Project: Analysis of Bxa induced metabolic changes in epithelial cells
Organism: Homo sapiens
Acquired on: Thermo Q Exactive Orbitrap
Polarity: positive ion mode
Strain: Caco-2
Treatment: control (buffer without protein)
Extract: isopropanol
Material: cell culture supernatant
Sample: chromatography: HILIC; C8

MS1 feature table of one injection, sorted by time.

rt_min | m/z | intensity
10.62 | 141.959 | 5.2e4
10.63 | 203.081 | 9.9e4
10.63 | 175.119 | 2.0e5
10.63 | 156.077 | 6.3e4
10.63 | 164.074 | 5.5e4
10.65 | 102.055 | 4.0e4
10.65 | 203.081 | 1.1e5
10.66 | 140.068 | 2.4e4
10.67 | 163.133 | 1.4e5
10.67 | 132.102 | 1.3e5
10.69 | 74.096 | 9.0e4
10.69 | 241.130 | 2.2e4
10.70 | 158.027 | 1.3e5
10.70 | 175.119 | 1.8e5
10.72 | 170.081 | 1.2e5
10.73 | 250.178 | 3.8e4
10.74 | 132.102 | 1.2e5
10.75 | 163.133 | 1.4e5
10.77 | 260.197 | 4.5e4
10.77 | 203.081 | 1.1e5
10.78 | 158.027 | 1.3e5
10.81 | 350.153 | 2.4e4
10.81 | 132.102 | 1.2e5
10.82 | 203.081 | 1.1e5
10.83 | 170.081 | 1.2e5
10.85 | 132.102 | 1.3e5
10.85 | 74.096 | 9.1e4
10.87 | 158.027 | 1.3e5
10.87 | 170.081 | 1.2e5
10.88 | 84.960 | 7.2e4
10.88 | 163.133 | 1.5e5
10.89 | 203.081 | 1.2e5
10.89 | 187.126 | 2.1e4
10.90 | 373.245 | 2.4e4
10.93 | 146.081 | 5.4e4
10.93 | 170.081 | 1.2e5
10.94 | 158.027 | 1.3e5
10.97 | 203.081 | 1.1e5
10.99 | 246.181 | 8.7e4
11.02 | 74.096 | 9.3e4
11.05 | 203.081 | 1.1e5
11.05 | 74.096 | 9.4e4
11.05 | 128.071 | 4.4e4
11.06 | 158.027 | 1.3e5
11.10 | 170.081 | 1.2e5
11.11 | 163.133 | 1.6e5
11.13 | 132.102 | 1.3e5
11.13 | 84.960 | 6.4e4
11.16 | 158.027 | 1.4e5
11.16 | 242.642 | 2.1e4
11.20 | 129.102 | 3.8e4
11.23 | 170.081 | 1.1e5
11.24 | 203.081 | 1.2e5
11.25 | 132.102 | 1.3e5
11.26 | 74.096 | 8.8e4
11.29 | 203.081 | 1.3e5
11.32 | 170.081 | 1.1e5
11.33 | 163.133 | 1.5e5
11.33 | 144.982 | 6.3e4
11.34 | 74.096 | 9.2e4
11.35 | 141.959 | 1.0e5
11.35 | 158.027 | 1.5e5
11.36 | 203.081 | 1.2e5
11.37 | 163.133 | 1.6e5
11.38 | 74.096 | 9.0e4
11.39 | 184.073 | 3.5e4
11.44 | 203.081 | 1.2e5
11.45 | 132.102 | 1.2e5
11.47 | 190.163 | 1.7e5
11.47 | 74.096 | 9.4e4
11.49 | 163.133 | 1.6e5
11.50 | 203.081 | 1.3e5
11.51 | 74.096 | 9.1e4
11.52 | 163.133 | 1.5e5
11.53 | 132.102 | 1.2e5
11.55 | 203.081 | 1.2e5
11.57 | 74.096 | 9.8e4
11.57 | 163.133 | 1.5e5
11.59 | 203.081 | 1.2e5
11.59 | 158.027 | 1.4e5
11.61 | 132.102 | 1.3e5
11.61 | 163.133 | 1.6e5
11.62 | 144.982 | 6.9e4
11.63 | 179.128 | 4.5e4
11.63 | 357.250 | 3.5e4
11.64 | 163.133 | 1.5e5
11.64 | 170.081 | 1.0e5
11.67 | 158.027 | 1.4e5
11.67 | 203.081 | 1.2e5
11.68 | 132.102 | 1.2e5
11.68 | 163.133 | 1.7e5
11.69 | 74.096 | 9.5e4
11.69 | 158.027 | 1.6e5
11.72 | 169.134 | 2.5e4
11.72 | 226.952 | 2.1e4
11.73 | 203.081 | 1.3e5
11.73 | 84.960 | 6.2e4
11.74 | 163.133 | 1.6e5
11.75 | 125.986 | 2.0e5
11.75 | 74.096 | 1.0e5
